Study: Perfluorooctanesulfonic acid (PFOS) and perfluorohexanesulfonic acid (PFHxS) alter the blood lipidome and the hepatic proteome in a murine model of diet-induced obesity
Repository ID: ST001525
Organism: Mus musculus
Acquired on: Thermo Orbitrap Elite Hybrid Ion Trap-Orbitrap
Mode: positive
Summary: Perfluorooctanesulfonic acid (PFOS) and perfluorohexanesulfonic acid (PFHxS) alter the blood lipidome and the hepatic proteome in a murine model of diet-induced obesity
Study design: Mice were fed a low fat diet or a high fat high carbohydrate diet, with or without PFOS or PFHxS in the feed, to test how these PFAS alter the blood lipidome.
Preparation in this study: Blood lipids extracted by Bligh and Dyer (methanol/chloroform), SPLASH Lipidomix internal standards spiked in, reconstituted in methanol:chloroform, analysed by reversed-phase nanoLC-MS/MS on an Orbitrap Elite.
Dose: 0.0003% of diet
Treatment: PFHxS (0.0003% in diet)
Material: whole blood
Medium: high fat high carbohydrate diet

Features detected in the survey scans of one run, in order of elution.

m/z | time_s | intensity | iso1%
503.266 | 1678 | 1.2e3 | 75
1186.308 | 1678 | 1.1e3 | -
690.159 | 1678 | 9.5e2 | -
580.124 | 1681 | 1.2e3 | 47
832.241 | 1681 | 9.7e2 | -
607.329 | 1681 | 9.3e2 | -
597.823 | 1681 | 8.6e2 | -
461.949 | 1683 | 1.6e3 | 84
692.419 | 1683 | 9.9e2 | 72
700.932 | 1683 | 9.0e2 | -
554.176 | 1684 | 5.2e3 | -
385.147 | 1684 | 3.4e3 | 26
415.052 | 1684 | 2.3e3 | 32
403.150 | 1684 | 1.1e3 | -
467.624 | 1684 | 8.0e2 | 100
483.076 | 1692 | 9.4e2 | -
387.235 | 1697 | 1.6e3 | -
816.215 | 1697 | 1.1e3 | -
817.212 | 1697 | 9.6e2 | -
374.102 | 1697 | 8.8e2 | -
1039.269 | 1697 | 8.4e2 | -
685.845 | 1699 | 8.5e2 | -
387.199 | 1700 | 1.2e3 | -
358.070 | 1702 | 1.3e3 | -
496.975 | 1705 | 1.1e3 | -
758.221 | 1708 | 2.8e3 | -
689.158 | 1708 | 1.3e3 | -
892.231 | 1708 | 1.0e3 | -
491.299 | 1708 | 9.7e2 | 101
559.131 | 1710 | 1.0e4 | 33
684.203 | 1710 | 9.7e3 | -
554.176 | 1710 | 5.9e3 | 38
686.199 | 1710 | 3.7e3 | -
628.195 | 1710 | 3.6e3 | 55
998.288 | 1710 | 3.5e3 | 96
924.270 | 1710 | 3.0e3 | 80
963.251 | 1710 | 2.6e3 | 82
633.150 | 1710 | 2.2e3 | 44
890.233 | 1710 | 2.2e3 | -
1147.326 | 1710 | 1.9e3 | -
776.232 | 1710 | 1.6e3 | 48
652.145 | 1710 | 1.5e3 | -
966.250 | 1710 | 1.3e3 | -
1053.774 | 1710 | 1.0e3 | -
1004.244 | 1710 | 9.3e2 | -
703.213 | 1710 | 8.1e2 | -
653.142 | 1712 | 1.1e3 | -
1149.325 | 1712 | 1.0e3 | -
356.280 | 1712 | 8.0e2 | -
471.096 | 1714 | 1.0e3 | -
417.040 | 1716 | 9.3e2 | -
653.334 | 1716 | 8.2e2 | -
815.214 | 1717 | 1.5e3 | -
1221.346 | 1717 | 1.0e3 | -
1074.306 | 1717 | 9.5e2 | -
511.650 | 1719 | 1.6e3 | 88
506.309 | 1719 | 1.3e3 | -
927.268 | 1719 | 1.1e3 | 61
635.147 | 1719 | 8.0e2 | -
570.340 | 1720 | 8.1e2 | -
492.052 | 1720 | 7.9e2 | -
1072.307 | 1722 | 1.1e3 | 82
601.087 | 1723 | 1.3e3 | -
551.218 | 1723 | 8.0e2 | -
889.232 | 1725 | 3.1e3 | -
891.230 | 1725 | 2.1e3 | -
1111.289 | 1725 | 2.0e3 | 107
1146.325 | 1725 | 2.0e3 | -
1185.309 | 1725 | 2.0e3 | -
1222.345 | 1725 | 1.3e3 | 58
489.071 | 1725 | 1.2e3 | -
1220.346 | 1725 | 1.2e3 | -
1187.307 | 1725 | 1.2e3 | 100
1037.269 | 1725 | 1.2e3 | 72
476.199 | 1725 | 1.1e3 | -
448.099 | 1725 | 1.0e3 | -
1260.327 | 1725 | 9.5e2 | 125
415.070 | 1725 | 9.1e2 | -
1295.365 | 1725 | 8.5e2 | 94
473.040 | 1725 | 8.4e2 | -
374.102 | 1725 | 8.2e2 | -
965.250 | 1726 | 1.9e3 | -
1148.325 | 1726 | 1.7e3 | -
702.213 | 1726 | 1.4e3 | -
383.168 | 1726 | 1.2e3 | -
480.157 | 1726 | 9.8e2 | -
850.251 | 1726 | 9.2e2 | -
561.110 | 1726 | 8.9e2 | -
383.204 | 1726 | 8.2e2 | -
419.030 | 1726 | 7.7e2 | -
520.650 | 1727 | 1.4e3 | 74
929.225 | 1727 | 9.4e2 | -
526.326 | 1727 | 9.0e2 | 136
488.092 | 1727 | 8.8e2 | -
511.121 | 1727 | 8.5e2 | -
597.153 | 1730 | 8.1e2 | -
374.080 | 1731 | 7.8e2 | -
431.225 | 1733 | 1.2e3 | -
535.326 | 1739 | 1.7e3 | 71
541.001 | 1739 | 1.2e3 | 51
535.035 | 1746 | 1.2e3 | -
523.114 | 1747 | 2.6e3 | 34
555.677 | 1747 | 9.5e2 | 80
433.160 | 1752 | 1.4e3 | -
550.335 | 1752 | 9.8e2 | 109
356.073 | 1756 | 3.8e3 | -
433.889 | 1758 | 8.8e2 | -
430.888 | 1760 | 7.8e3 | 9
454.867 | 1760 | 2.1e3 | -
475.251 | 1760 | 1.2e3 | -
564.676 | 1760 | 1.1e3 | 92
570.352 | 1760 | 8.9e2 | 103
428.891 | 1761 | 4.1e3 | -
452.870 | 1761 | 2.5e3 | -
431.092 | 1761 | 1.7e3 | -
450.873 | 1761 | 1.4e3 | -
351.141 | 1761 | 9.0e2 | -
1059.791 | 1761 | 9.0e2 | -
584.276 | 1766 | 2.7e3 | 39
606.257 | 1766 | 1.4e3 | 36
696.361 | 1766 | 9.5e2 | -
579.686 | 1767 | 1.3e3 | -
418.280 | 1767 | 9.3e2 | -
585.027 | 1767 | 9.2e2 | -
559.131 | 1771 | 7.6e3 | 36
889.232 | 1771 | 3.5e3 | 67
817.213 | 1771 | 7.9e2 | -
579.352 | 1772 | 9.1e2 | -
564.140 | 1774 | 4.9e3 | 37
365.157 | 1774 | 1.3e3 | -
594.027 | 1780 | 1.3e3 | 74
430.888 | 1781 | 1.3e4 | -
432.885 | 1781 | 1.0e4 | 13
428.891 | 1781 | 6.7e3 | 8
450.873 | 1781 | 1.7e3 | -
394.083 | 1781 | 1.2e3 | -
452.870 | 1784 | 2.6e3 | -
454.867 | 1784 | 2.0e3 | -
456.864 | 1784 | 1.1e3 | -
436.879 | 1784 | 1.0e3 | -
443.225 | 1785 | 8.0e2 | -
356.103 | 1789 | 2.9e3 | 22
431.092 | 1789 | 2.2e3 | -
608.702 | 1789 | 1.2e3 | 84
405.166 | 1791 | 1.0e3 | -
623.378 | 1794 | 8.2e2 | 108
441.072 | 1797 | 9.2e2 | -
353.194 | 1799 | 1.1e3 | -
664.162 | 1802 | 8.6e2 | -
558.348 | 1802 | 7.8e2 | -
559.131 | 1803 | 1.7e4 | 40
965.250 | 1803 | 9.3e3 | -
890.233 | 1803 | 9.1e3 | -
554.176 | 1803 | 8.9e3 | 39
889.232 | 1803 | 8.7e3 | -
741.195 | 1803 | 3.6e3 | 70
702.213 | 1803 | 3.6e3 | -
815.213 | 1803 | 3.3e3 | 65
629.194 | 1803 | 3.2e3 | -
643.729 | 1803 | 1.1e3 | 62
638.054 | 1803 | 9.6e2 | 104
596.167 | 1806 | 9.2e2 | -
431.092 | 1813 | 2.1e3 | -
414.061 | 1813 | 9.7e2 | -
527.069 | 1814 | 8.9e2 | -
492.052 | 1817 | 8.1e2 | -
361.139 | 1819 | 1.6e3 | -
399.178 | 1819 | 1.3e3 | -
602.375 | 1819 | 1.1e3 | -
383.080 | 1820 | 8.2e2 | -
602.087 | 1823 | 7.7e2 | -
469.105 | 1827 | 1.0e3 | -
369.142 | 1830 | 1.6e3 | -
447.293 | 1832 | 5.9e3 | 24
646.401 | 1835 | 9.5e2 | -
432.885 | 1836 | 7.8e3 | -
450.873 | 1836 | 1.4e3 | -
554.246 | 1836 | 8.7e2 | -
464.150 | 1836 | 8.7e2 | -
538.281 | 1838 | 2.4e3 | -
442.338 | 1838 | 1.5e3 | -
462.267 | 1838 | 1.2e3 | -
431.892 | 1838 | 1.1e3 | -
436.879 | 1838 | 1.1e3 | -
516.299 | 1838 | 1.0e3 | -
456.864 | 1838 | 9.6e2 | -
431.092 | 1840 | 1.9e3 | -
425.311 | 1840 | 1.6e3 | -
498.289 | 1840 | 1.1e3 | 48
533.325 | 1840 | 8.6e2 | -
560.262 | 1840 | 8.5e2 | -
480.278 | 1843 | 2.1e3 | 36
413.097 | 1849 | 1.7e3 | -
549.339 | 1850 | 1.1e3 | -
690.427 | 1850 | 8.2e2 | -
964.252 | 1852 | 1.6e3 | -
890.233 | 1852 | 1.6e3 | -
628.194 | 1852 | 1.2e3 | -
751.439 | 1853 | 1.0e3 | -
427.194 | 1853 | 7.8e2 | -
373.219 | 1857 | 5.1e3 | 21
935.448 | 1857 | 1.1e3 | -
556.088 | 1857 | 1.1e3 | -
433.161 | 1858 | 1.1e3 | -
539.284 | 1858 | 7.8e2 | -
999.288 | 1860 | 2.1e3 | 82
963.251 | 1860 | 2.0e3 | -
924.270 | 1860 | 1.9e3 | 84
998.288 | 1860 | 1.6e3 | -
633.150 | 1860 | 1.1e3 | -
1112.290 | 1860 | 9.6e2 | -
562.128 | 1860 | 9.2e2 | -
536.265 | 1863 | 1.4e3 | 50
514.283 | 1864 | 1.2e3 | -
734.453 | 1864 | 7.8e2 | -
441.072 | 1866 | 1.2e4 | 26
481.064 | 1866 | 6.7e3 | 28
459.083 | 1866 | 5.5e3 | 24
476.109 | 1866 | 2.0e3 | 29
429.163 | 1866 | 1.9e3 | -
469.106 | 1866 | 1.0e3 | -
419.029 | 1869 | 9.7e2 | -
597.152 | 1869 | 8.5e2 | -
1370.217 | 1869 | 8.2e2 | -
680.928 | 1872 | 7.8e2 | -
445.277 | 1875 | 1.8e3 | 28
589.108 | 1875 | 1.3e3 | -
675.230 | 1879 | 8.3e2 | -
1112.291 | 1882 | 7.8e2 | -
599.863 | 1883 | 1.2e3 | -
691.418 | 1883 | 9.6e2 | -
454.867 | 1885 | 2.5e3 | -
557.163 | 1887 | 1.9e3 | -
454.053 | 1890 | 2.9e3 | 38
449.097 | 1890 | 1.4e3 | -
965.250 | 1890 | 1.0e3 | -
600.115 | 1890 | 8.6e2 | -
414.061 | 1892 | 1.3e4 | 21
432.072 | 1892 | 2.2e3 | 23
369.142 | 1892 | 1.9e3 | -
376.202 | 1892 | 1.3e3 | -
372.319 | 1894 | 1.2e3 | -
353.194 | 1894 | 1.1e3 | -
713.430 | 1894 | 1.0e3 | 48
696.904 | 1894 | 8.8e2 | -
690.159 | 1894 | 8.2e2 | -
557.095 | 1898 | 8.6e2 | -
601.189 | 1904 | 3.7e3 | 30
471.306 | 1908 | 1.8e3 | -
387.097 | 1908 | 1.5e3 | -
471.184 | 1911 | 3.2e3 | 25
371.204 | 1911 | 1.1e3 | -
449.202 | 1911 | 8.8e2 | -
687.200 | 1917 | 1.7e3 | 38
493.030 | 1919 | 9.6e2 | -
466.140 | 1919 | 8.2e2 | -
617.179 | 1923 | 1.7e3 | -
619.177 | 1923 | 9.0e2 | -
924.270 | 1925 | 1.9e3 | -
504.119 | 1928 | 1.9e3 | 39
357.188 | 1928 | 9.0e2 | -
516.174 | 1930 | 1.3e3 | -
1112.290 | 1930 | 8.1e2 | -
664.198 | 1932 | 4.6e3 | 40
539.161 | 1934 | 5.0e3 | -
383.168 | 1934 | 7.9e2 | -
541.121 | 1937 | 1.1e4 | -
714.428 | 1937 | 1.2e3 | -
522.114 | 1937 | 8.7e2 | -
597.133 | 1938 | 8.4e2 | -
353.194 | 1938 | 8.2e2 | -
622.376 | 1940 | 8.0e2 | -
383.080 | 1943 | 1.1e3 | -
639.395 | 1943 | 9.7e2 | -
832.240 | 1943 | 9.0e2 | -
540.158 | 1946 | 1.9e3 | -
613.361 | 1946 | 1.0e3 | -
963.251 | 1947 | 4.0e3 | -
924.270 | 1947 | 3.7e3 | -
998.288 | 1947 | 3.7e3 | -
889.232 | 1947 | 3.3e3 | -
965.250 | 1947 | 3.2e3 | -
1000.287 | 1947 | 2.8e3 | -
703.214 | 1947 | 1.9e3 | -
816.214 | 1947 | 1.2e3 | -
356.280 | 1947 | 8.6e2 | -
621.874 | 1948 | 1.4e3 | -
582.103 | 1950 | 1.1e3 | -
571.322 | 1950 | 1.1e3 | -
758.453 | 1950 | 1.1e3 | 51
592.374 | 1950 | 8.5e2 | -
653.143 | 1950 | 8.0e2 | -
674.432 | 1950 | 8.0e2 | -
550.217 | 1951 | 2.0e3 | -
687.914 | 1951 | 1.4e3 | -
665.900 | 1951 | 1.3e3 | -
635.374 | 1951 | 1.3e3 | 76
643.887 | 1951 | 1.2e3 | 94
538.162 | 1954 | 1.7e4 | -
441.209 | 1954 | 1.7e3 | -
685.897 | 1954 | 9.6e2 | -
661.407 | 1954 | 9.3e2 | -
372.319 | 1954 | 9.2e2 | -
707.910 | 1954 | 8.1e2 | -
542.120 | 1957 | 4.3e3 | -
683.421 | 1957 | 1.2e3 | -
802.480 | 1957 | 1.0e3 | -
417.040 | 1957 | 8.5e2 | -
652.395 | 1957 | 8.2e2 | -
702.213 | 1959 | 3.3e3 | -
963.251 | 1959 | 3.3e3 | -
617.179 | 1959 | 2.2e3 | -
657.387 | 1959 | 1.7e3 | 63
704.211 | 1959 | 1.3e3 | -
566.309 | 1959 | 1.1e3 | -
701.414 | 1962 | 1.2e3 | 71
710.428 | 1965 | 1.3e3 | -
731.940 | 1965 | 1.1e3 | -
630.382 | 1965 | 1.0e3 | -
745.439 | 1965 | 7.8e2 | -
679.400 | 1968 | 1.4e3 | 86
763.492 | 1968 | 8.4e2 | -
708.412 | 1968 | 8.4e2 | -
658.914 | 1969 | 1.6e3 | -
368.240 | 1969 | 1.4e3 | -
705.433 | 1969 | 1.2e3 | -
727.446 | 1969 | 1.1e3 | -
608.369 | 1969 | 8.8e2 | -
723.928 | 1969 | 8.7e2 | -
633.369 | 1969 | 8.7e2 | -
688.415 | 1969 | 8.4e2 | -
890.233 | 1971 | 2.8e3 | -
777.231 | 1971 | 2.6e3 | -
709.926 | 1971 | 1.8e3 | -
698.255 | 1971 | 9.4e2 | -
776.992 | 1971 | 9.3e2 | -
762.484 | 1971 | 8.7e2 | -
710.952 | 1975 | 2.0e3 | -
624.236 | 1975 | 1.5e3 | -
652.395 | 1975 | 9.3e2 | -
768.479 | 1975 | 8.7e2 | -
505.335 | 1977 | 6.4e3 | 25
428.891 | 1977 | 3.5e3 | -
500.379 | 1977 | 2.6e3 | -
542.324 | 1977 | 2.5e3 | -
357.188 | 1977 | 2.0e3 | -
483.353 | 1977 | 1.9e3 | -
749.458 | 1977 | 1.0e3 | -
682.921 | 1977 | 9.8e2 | -
450.873 | 1977 | 9.3e2 | -
753.953 | 1977 | 8.9e2 | 80
675.941 | 1977 | 8.1e2 | -
664.197 | 1978 | 7.6e3 | 41
516.174 | 1978 | 1.6e3 | -
736.432 | 1978 | 1.6e3 | -
667.428 | 1978 | 1.5e3 | -
648.380 | 1978 | 1.4e3 | -
655.382 | 1978 | 1.2e3 | -
703.442 | 1978 | 1.0e3 | -
417.246 | 1978 | 8.9e2 | -
483.257 | 1978 | 8.0e2 | -
723.427 | 1978 | 7.9e2 | -
449.121 | 1978 | 7.8e2 | -
755.481 | 1978 | 7.7e2 | -
440.088 | 1981 | 6.2e3 | 27
462.070 | 1981 | 2.3e3 | -
724.954 | 1981 | 1.5e3 | -
677.395 | 1981 | 1.2e3 | -
382.044 | 1981 | 1.1e3 | -
495.196 | 1981 | 1.1e3 | -
592.374 | 1981 | 1.0e3 | -
566.070 | 1981 | 9.7e2 | -
735.444 | 1981 | 9.5e2 | -
586.240 | 1981 | 9.4e2 | -
451.164 | 1984 | 2.0e3 | -
692.405 | 1984 | 1.5e3 | -
661.250 | 1984 | 1.4e3 | -
636.902 | 1984 | 1.3e3 | -
733.467 | 1984 | 1.3e3 | -
653.928 | 1984 | 9.3e2 | -
699.409 | 1984 | 7.9e2 | -
688.939 | 1985 | 2.1e3 | 102
711.454 | 1985 | 1.7e3 | -
570.244 | 1985 | 1.6e3 | -
614.387 | 1985 | 1.5e3 | -
746.465 | 1985 | 1.4e3 | -
691.417 | 1985 | 1.4e3 | -
544.118 | 1985 | 1.1e3 | -
679.411 | 1985 | 1.0e3 | -
780.458 | 1985 | 1.0e3 | -
401.000 | 1985 | 8.4e2 | -
469.099 | 1987 | 1.0e4 | -
666.926 | 1987 | 2.2e3 | -
374.102 | 1987 | 1.6e3 | -
547.332 | 1987 | 1.1e3 | -
427.230 | 1987 | 1.1e3 | -
358.071 | 1989 | 3.5e3 | -
399.199 | 1989 | 3.0e3 | -
419.181 | 1989 | 1.6e3 | -
538.218 | 1989 | 1.2e3 | -
